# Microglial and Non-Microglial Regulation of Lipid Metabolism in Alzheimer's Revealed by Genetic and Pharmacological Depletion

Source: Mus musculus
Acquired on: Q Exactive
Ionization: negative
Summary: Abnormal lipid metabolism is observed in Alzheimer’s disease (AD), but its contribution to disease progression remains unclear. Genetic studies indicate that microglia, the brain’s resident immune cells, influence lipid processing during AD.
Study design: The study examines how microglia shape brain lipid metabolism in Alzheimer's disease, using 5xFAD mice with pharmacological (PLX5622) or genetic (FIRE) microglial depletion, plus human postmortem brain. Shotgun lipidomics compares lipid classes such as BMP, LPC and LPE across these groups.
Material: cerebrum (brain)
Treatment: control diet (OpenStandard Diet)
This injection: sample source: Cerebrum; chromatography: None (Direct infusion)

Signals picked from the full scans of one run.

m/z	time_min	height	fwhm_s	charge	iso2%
752.511	1.27	2.0e4	5	-	-
654.288	1.27	1.7e4	7	-	-
704.302	1.27	1.6e4	13	-	-
789.476	1.27	1.5e4	3	-	-
558.290	1.27	1.4e4	5	-	-
573.328	1.27	1.4e4	2	-	-
609.948	1.28	2.6e4	23	-	-
868.947	1.28	2.4e4	7	-	-
676.947	1.28	1.9e4	12	-	-
693.447	1.28	1.8e4	5	-	-
835.569	1.32	1.8e4	4	-	-
693.416	1.32	1.4e4	6	-	-
783.476	1.33	1.5e4	9	-	-
584.415	1.33	1.2e4	5	-	-
722.511	1.33	1.4e4	5	-	-
877.588	1.33	8.9e3	5	-	-
604.313	1.34	6.0e4	4	-	-
828.458	1.34	5.0e4	5	-	-
678.401	1.34	3.9e4	5	-	-
917.486	1.34	3.1e4	2	-	-
795.547	1.34	3.0e4	4	-	-
830.589	1.34	2.9e4	4	1	-
744.951	1.34	2.5e4	5	-	-
604.324	1.34	2.4e4	8	-	-
738.959	1.34	2.1e4	3	-	-
913.528	1.34	2.0e4	3	-	-
754.573	1.34	1.9e4	8	-	-
914.581	1.34	1.9e4	8	-	-
794.567	1.34	1.9e4	3	-	-
875.926	1.34	1.8e4	5	-	-
759.498	1.34	1.7e4	6	-	-
591.182	1.34	1.6e4	8	-	-
875.608	1.34	1.6e4	3	-	-
864.613	1.34	1.6e4	6	-	-
861.942	1.34	1.6e4	8	-	-
729.012	1.34	1.4e4	10	-	-
810.557	1.34	1.4e4	7	-	-
711.530	1.34	1.4e4	5	-	-
586.349	1.34	1.3e4	6	-	-
580.961	1.34	1.3e4	4	-	-
684.539	1.34	1.3e4	4	-	-
690.942	1.34	1.3e4	5	-	-
858.619	1.34	1.3e4	4	-	-
727.525	1.34	1.2e4	8	-	-
696.466	1.34	1.1e4	4	-	-
983.843	1.34	1.1e4	5	-	-
892.616	1.35	5.0e4	3	-	-
749.530	1.35	2.5e4	13	-	-
603.249	1.35	1.6e4	5	-	-
644.957	1.36	1.6e4	5	-	-
764.007	1.36	1.3e4	4	-	-
927.934	1.36	1.2e4	3	-	-
790.500	1.36	1.1e4	5	-	-
710.468	1.37	5.6e4	3	-	-
624.951	1.37	1.8e4	5	-	-
825.930	1.37	1.5e4	6	-	-
610.955	1.37	1.4e4	5	-	-
966.849	1.37	1.3e4	4	-	-
571.163	1.37	1.0e4	5	-	-
585.486	1.38	1.1e4	4	-	-
787.852	1.40	2.4e4	9	-	-
618.376	1.40	1.5e4	8	-	-
774.998	1.42	2.6e4	4	-	-
749.523	1.42	2.6e4	9	-	-
908.638	1.42	2.5e4	13	-	-
872.635	1.42	1.7e4	12	-	-
720.398	1.42	1.4e4	3	-	-
645.447	1.42	1.2e4	9	-	-
937.938	1.42	1.2e4	8	-	-
617.330	1.42	1.1e4	3	-	-
712.484	1.43	5.4e4	7	-	-
781.517	1.43	3.1e4	9	-	-
810.943	1.43	2.6e4	10	-	-
583.229	1.43	1.6e4	4	-	-
700.985	1.44	1.5e4	8	-	-
733.483	1.44	1.2e4	4	-	-
984.822	1.44	1.1e4	3	-	-
762.495	1.46	4.8e4	8	-	-
674.395	1.47	2.5e4	3	-	-
850.521	1.47	6.1e4	2	-	-
861.547	1.47	5.8e4	5	-	-
604.313	1.47	5.8e4	7	-	-
975.779	1.47	5.2e4	2	1	-
941.802	1.47	5.1e4	3	-	-
678.403	1.47	5.1e4	9	-	-
580.270	1.47	5.1e4	10	-	-
643.381	1.47	5.0e4	20	-	-
807.547	1.47	4.9e4	5	-	-
845.608	1.47	4.4e4	3	-	-
876.585	1.47	4.4e4	6	-	-
739.379	1.47	3.7e4	2	-	-
749.529	1.47	3.6e4	8	-	-
973.548	1.47	3.5e4	6	-	-
911.561	1.47	3.3e4	3	-	-
675.485	1.47	3.3e4	9	-	-
711.436	1.47	3.1e4	8	-	-
853.576	1.47	2.9e4	9	-	-
782.533	1.47	2.8e4	6	-	-
781.531	1.47	2.8e4	7	-	-
690.386	1.47	2.6e4	7	-	-
856.505	1.47	2.6e4	8	-	-
704.404	1.47	2.5e4	15	-	-
877.625	1.47	2.4e4	16	-	-
768.544	1.47	2.2e4	7	-	-
797.514	1.47	2.1e4	7	-	-
744.951	1.47	1.9e4	5	-	-
646.360	1.49	2.8e4	10	-	-
944.541	1.50	2.8e4	8	-	-
792.543	1.50	2.6e4	7	-	-
983.810	1.50	2.1e4	7	-	-
835.583	1.50	2.1e4	7	-	-
823.528	1.50	1.9e4	6	-	-
982.840	1.52	6.2e4	9	-	-
678.463	1.52	5.7e4	8	1	-
782.495	1.52	5.7e4	5	1	-
728.376	1.52	5.5e4	10	-	-
703.403	1.52	5.3e4	5	-	-
854.495	1.52	5.1e4	5	-	-
852.573	1.52	5.0e4	10	-	-
974.828	1.52	4.9e4	5	-	-
803.561	1.52	4.6e4	4	-	-
836.941	1.52	4.3e4	10	-	-
796.510	1.52	4.3e4	8	-	-
770.426	1.52	4.3e4	3	-	-
807.547	1.52	4.2e4	7	-	-
764.522	1.52	4.2e4	9	1	-
862.554	1.52	4.1e4	4	-	-
659.548	1.52	4.0e4	5	-	-
728.557	1.52	3.9e4	5	-	-
721.461	1.52	3.8e4	7	-	-
835.488	1.52	3.8e4	5	-	-
739.380	1.52	3.7e4	3	-	-
685.515	1.52	3.7e4	5	-	-
902.636	1.52	3.5e4	9	-	-
752.007	1.52	3.5e4	9	-	-
818.532	1.52	3.4e4	5	-	-
742.537	1.52	3.4e4	7	-	-
851.524	1.52	3.4e4	7	-	-
751.544	1.52	3.4e4	10	-	-
795.548	1.52	3.4e4	8	-	-
801.545	1.52	3.3e4	6	-	-
913.578	1.52	3.2e4	5	-	-
880.508	1.52	3.2e4	11	-	-
860.543	1.52	3.1e4	7	-	-
847.529	1.52	2.9e4	12	-	-
785.992	1.52	2.9e4	5	-	-
889.559	1.52	2.8e4	8	-	-
807.533	1.52	2.8e4	8	-	-
744.553	1.52	2.8e4	4	-	-
598.359	1.52	2.7e4	8	-	-
907.531	1.52	2.7e4	6	-	-
660.953	1.52	2.7e4	10	-	-
768.528	1.52	2.7e4	9	-	-
716.521	1.52	2.6e4	13	-	-
818.580	1.52	2.6e4	12	-	-
893.533	1.52	2.6e4	6	-	-
626.950	1.52	2.5e4	6	-	-
600.510	1.52	2.5e4	7	-	-
910.936	1.52	2.5e4	5	-	-
783.476	1.52	2.4e4	7	-	-
564.341	1.52	2.4e4	3	-	-
850.569	1.52	2.4e4	6	-	-
571.349	1.52	2.4e4	10	-	-
817.501	1.52	2.2e4	10	-	-
789.476	1.52	2.2e4	5	-	-
754.441	1.52	2.1e4	8	-	-
645.448	1.52	2.1e4	5	-	-
799.537	1.52	2.1e4	5	-	-
867.505	1.52	2.1e4	13	-	-
775.934	1.52	2.1e4	6	-	-
958.919	1.52	2.0e4	17	-	-
732.434	1.52	2.0e4	8	-	-
954.839	1.52	2.0e4	6	-	-
587.502	1.52	1.8e4	12	-	-
676.947	1.52	1.8e4	4	-	-
585.487	1.52	1.8e4	7	-	-
709.941	1.52	1.8e4	14	-	-
704.959	1.52	1.7e4	15	-	-
594.961	1.52	1.7e4	13	-	-
584.416	1.52	1.7e4	5	-	-
795.977	1.52	1.6e4	7	-	-
971.940	1.52	1.5e4	7	-	-
713.547	1.52	1.5e4	5	-	-
718.464	1.54	5.8e4	12	-	-
892.615	1.54	5.6e4	5	1	-
876.621	1.54	5.3e4	5	-	-
664.426	1.54	3.3e4	6	-	-
759.476	1.54	6.0e4	4	-	-
678.402	1.54	4.3e4	3	-	-
678.463	1.54	3.9e4	3	-	-
762.496	1.54	3.5e4	4	-	-
746.468	1.54	3.5e4	7	-	-
791.554	1.54	3.3e4	5	-	-
911.559	1.54	3.0e4	5	-	-
651.405	1.54	2.9e4	12	-	-
813.581	1.54	2.8e4	9	-	-
880.607	1.54	2.4e4	5	-	-
814.595	1.54	2.2e4	8	-	-
914.581	1.54	1.8e4	6	-	-
567.533	1.54	1.7e4	12	-	-
